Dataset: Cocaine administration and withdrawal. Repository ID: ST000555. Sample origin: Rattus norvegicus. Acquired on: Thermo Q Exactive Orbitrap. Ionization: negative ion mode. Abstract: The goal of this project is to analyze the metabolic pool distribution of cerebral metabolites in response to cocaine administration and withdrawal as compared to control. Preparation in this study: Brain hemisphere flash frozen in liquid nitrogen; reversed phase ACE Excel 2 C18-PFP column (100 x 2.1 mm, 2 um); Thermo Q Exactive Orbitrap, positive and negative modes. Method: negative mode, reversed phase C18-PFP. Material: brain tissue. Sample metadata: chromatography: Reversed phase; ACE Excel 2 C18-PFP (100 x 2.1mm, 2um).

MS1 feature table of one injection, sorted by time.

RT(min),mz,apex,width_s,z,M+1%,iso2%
1.43,525.0,6.5e3,2,1,24,-
1.43,459.0,5.9e3,2,-,-,-
1.43,768.9,5.7e3,2,-,-,-
1.43,313.2,5.6e3,2,-,-,-
1.44,341.1,1.7e4,1,-,-,-
1.44,155.1,1.2e4,2,-,-,-
1.44,149.1,1.1e4,2,1,16,-
1.44,289.0,1.1e4,2,-,-,-
1.44,370.2,1.0e4,1,-,-,-
1.44,482.1,7.3e3,1,-,-,-
1.44,494.2,7.2e3,1,-,-,-
1.44,264.0,5.7e3,2,-,-,-
1.44,329.1,3.2e4,2,1,17,-
1.44,477.3,6.5e3,2,1,41,-
1.45,298.2,1.1e4,2,-,-,-
1.45,404.3,7.8e3,2,-,-,-
1.45,342.0,6.8e3,2,-,-,-
1.45,173.1,5.4e3,2,-,-,-
1.46,553.2,1.1e4,2,-,-,-
1.46,398.0,6.6e3,2,-,-,-
1.46,725.9,6.0e3,1,-,-,-
1.46,528.9,2.6e4,2,1,23,17
1.46,146.0,1.9e4,2,-,-,-
1.46,88.1,1.2e4,2,-,-,-
1.46,461.3,1.1e4,3,-,-,-
1.46,302.1,9.1e3,2,-,-,-
1.46,380.4,8.6e3,2,-,-,-
1.46,622.2,8.0e3,2,1,49,-
1.46,316.0,6.7e3,3,-,-,-
1.46,390.1,6.4e3,2,-,-,-
1.46,140.1,5.8e3,2,-,-,-
1.47,476.1,1.6e4,2,-,-,-
1.47,116.1,1.3e4,2,-,-,-
1.47,371.2,5.8e3,3,-,-,-
1.48,454.1,2.1e4,2,1,35,9
1.48,257.2,1.8e4,2,-,-,-
1.48,290.1,1.0e4,5,-,-,-
1.48,673.0,8.1e3,1,-,-,-
1.48,422.3,6.7e3,2,-,-,-
1.49,160.0,1.9e4,2,-,-,-
1.49,400.1,1.3e4,3,1,30,-
1.49,290.2,5.7e3,4,-,-,-
1.49,769.1,5.6e3,2,-,-,-
1.49,272.2,1.0e4,2,-,-,-
1.49,394.1,7.2e3,2,-,-,-
1.49,389.1,7.1e3,4,-,-,-
1.49,317.1,6.9e3,2,-,-,-
1.49,506.1,5.2e3,4,-,-,-
1.50,236.1,1.8e4,2,1,14,-
1.50,453.2,1.2e4,3,-,-,-
1.50,224.1,1.2e4,2,-,-,-
1.50,484.0,6.7e3,2,-,-,-
1.50,494.3,6.3e3,2,-,-,-
1.51,221.2,2.7e4,2,-,-,-
1.51,243.2,2.4e4,2,-,-,-
1.51,465.2,1.6e4,2,1,37,16
1.51,540.9,1.5e4,3,1,25,-
1.51,687.0,9.5e3,2,-,-,-
1.51,244.2,9.5e3,2,-,-,-
1.52,256.2,1.2e4,2,-,-,-
1.52,440.2,1.1e4,2,1,30,-
1.52,438.1,7.8e3,2,-,-,-
1.52,324.1,3.0e4,3,1,13,11
1.52,350.0,2.3e4,4,1,28,17
1.52,167.1,2.2e4,3,1,16,-
1.52,475.2,9.1e3,2,-,-,-
1.52,289.1,8.7e3,2,-,-,-
1.52,629.1,8.6e3,4,1,49,-
1.52,279.2,6.4e3,2,-,-,-
1.53,622.0,2.6e4,2,1,28,15
1.53,302.1,9.6e3,3,-,-,-
1.53,301.1,6.5e3,2,-,-,-
1.53,235.1,6.0e3,2,-,-,-
1.54,274.1,1.9e4,2,-,-,-
1.54,206.0,1.7e4,2,1,16,-
1.54,259.2,1.5e4,2,-,-,-
1.55,257.1,2.4e4,2,1,20,-
1.55,680.0,2.0e4,2,1,65,24
1.55,476.3,9.4e3,2,1,28,-
1.55,612.2,9.3e3,1,1,33,-
1.55,755.9,9.1e3,2,1,42,29
1.55,228.1,8.9e3,2,-,-,-
1.55,700.1,8.0e3,3,1,58,-
1.56,503.1,1.5e4,2,1,30,14
1.56,627.1,1.2e4,1,-,-,-
1.56,294.2,7.9e3,2,-,-,-
1.56,305.2,7.3e3,2,-,-,-
1.56,620.2,7.1e3,1,1,50,-
1.56,711.0,6.3e3,2,-,-,-
1.56,427.2,5.7e3,2,-,-,-
1.56,974.1,5.6e3,2,-,-,-
1.56,111.0,5.4e3,3,-,-,-
1.56,214.1,5.2e3,2,-,-,-
1.56,835.1,2.1e4,2,1,36,-
1.56,444.2,9.1e3,2,-,-,-
1.56,712.1,6.9e3,2,-,-,-
1.56,971.4,6.1e3,2,-,-,-
1.56,719.3,5.8e3,1,-,-,-
1.57,542.9,2.7e4,1,1,26,-
1.57,804.9,2.6e4,3,1,19,-
1.57,330.1,1.8e4,2,1,25,-
1.57,865.7,1.6e4,1,-,-,-
1.57,595.6,5.8e3,2,1,50,-
1.58,802.0,1.6e4,3,-,-,-
1.58,208.1,1.5e4,2,1,22,-
1.58,551.0,7.6e3,2,-,-,-
1.58,293.2,5.3e3,2,-,-,-
1.59,420.2,1.3e4,2,1,20,-
1.59,859.0,1.2e4,2,1,38,16
1.59,229.1,1.0e4,2,-,-,-
1.59,264.2,6.6e3,3,1,27,-
1.59,567.1,2.8e4,2,-,-,-
1.59,393.1,1.5e4,2,-,-,-
1.59,591.3,9.7e3,2,-,-,-
1.59,713.0,7.0e3,2,-,-,-
1.60,761.0,3.3e4,3,1,24,14
1.60,369.2,3.0e4,2,-,-,-
1.60,372.2,2.0e4,2,1,25,9
1.60,664.0,1.4e4,1,1,46,-
1.60,753.1,8.5e3,2,1,41,-
1.60,653.0,7.5e3,2,-,-,-
1.60,478.0,7.2e3,2,-,-,-
1.60,592.2,6.5e3,2,-,-,-
1.61,435.2,1.1e4,4,-,-,-
1.61,288.1,5.3e3,2,-,-,-
1.62,978.9,1.4e4,2,1,34,13
1.62,663.0,1.2e4,2,-,-,-
1.62,126.1,1.1e4,2,-,-,-
1.62,696.0,1.1e4,2,-,-,-
1.62,453.2,6.8e3,5,-,-,-
1.62,259.2,2.2e4,2,1,18,-
1.62,896.0,2.1e4,2,1,49,-
1.62,316.1,1.7e4,2,-,-,-
1.62,768.9,1.5e4,2,1,43,-
1.62,825.0,1.1e4,2,1,59,-
1.62,881.9,7.4e3,2,1,72,-
1.62,870.0,6.6e3,2,-,-,-
1.62,587.2,6.4e3,2,1,50,-
1.62,613.1,5.3e3,5,-,-,-
1.63,330.1,1.7e4,2,1,23,11
1.63,228.1,1.1e4,2,-,-,-
1.63,134.1,7.5e3,3,-,-,-
1.63,240.1,5.4e3,1,-,-,-
1.64,383.2,2.2e4,2,1,30,-
1.64,434.1,1.1e4,8,-,-,-
1.64,256.2,8.2e3,3,-,-,-
1.64,187.1,6.9e3,2,-,-,-
1.64,447.3,6.3e3,2,-,-,-
1.65,251.1,1.7e4,2,-,-,-
1.65,454.2,9.7e3,2,-,-,-
1.65,325.1,9.5e3,2,-,-,-
1.65,419.2,8.5e3,1,-,-,-
1.65,217.1,5.4e3,2,-,-,-
1.66,590.0,1.3e4,2,1,41,-
1.66,436.2,1.1e4,2,-,-,-
1.66,542.3,9.0e3,2,-,-,-
1.66,245.1,8.4e3,2,-,-,-
1.66,677.3,7.9e3,1,1,48,29
1.66,971.6,6.7e3,3,-,-,-
1.66,162.1,6.6e3,3,-,-,-
1.66,618.4,5.9e3,4,-,-,-
1.66,158.1,1.7e4,2,1,14,-
1.66,137.1,1.2e4,4,-,-,-
1.66,442.1,9.1e3,2,1,38,-
1.67,619.1,2.0e4,2,1,53,12
1.67,244.2,6.4e3,3,-,-,-
1.67,429.2,5.5e3,2,-,-,-
1.67,317.1,5.3e3,2,-,-,-
1.67,300.2,5.3e3,3,-,-,-
1.68,192.1,3.3e4,2,1,24,-
1.68,484.9,2.3e4,2,1,35,-
1.68,164.1,2.3e4,2,-,-,-
1.68,437.3,1.3e4,2,-,-,-
1.68,452.1,1.2e4,14,-,-,-
1.68,438.1,6.6e3,4,-,-,-
1.68,421.0,5.7e3,3,1,34,-
1.68,448.2,5.5e3,4,-,-,-
1.69,544.1,1.4e4,1,-,-,-
1.69,934.5,1.1e4,2,1,33,23
1.69,464.2,6.4e3,2,-,-,-
1.69,475.2,1.8e4,2,1,21,-
1.69,175.1,1.3e4,3,-,-,-
1.69,269.0,8.8e3,2,-,-,-
1.69,520.0,5.3e3,3,-,-,-
1.69,174.1,5.2e3,3,-,-,-
1.70,250.1,2.8e4,2,1,18,-
1.70,400.2,2.5e4,2,-,-,-
1.70,259.1,2.3e4,2,1,15,-
1.70,635.3,1.0e4,2,1,47,-
1.70,384.2,6.9e3,1,-,-,-
1.70,350.2,6.6e3,3,-,-,-
1.71,160.0,3.4e4,2,-,-,-
1.71,227.1,1.9e4,2,-,-,-
1.71,542.0,9.3e3,2,-,-,-
1.71,412.1,6.7e3,5,1,43,-
1.71,521.1,5.3e3,5,-,-,-
1.71,336.1,5.2e3,5,-,-,-
1.71,574.0,5.2e3,2,-,-,-
1.72,738.9,2.4e4,2,1,46,-
1.72,684.0,1.6e4,1,1,34,-
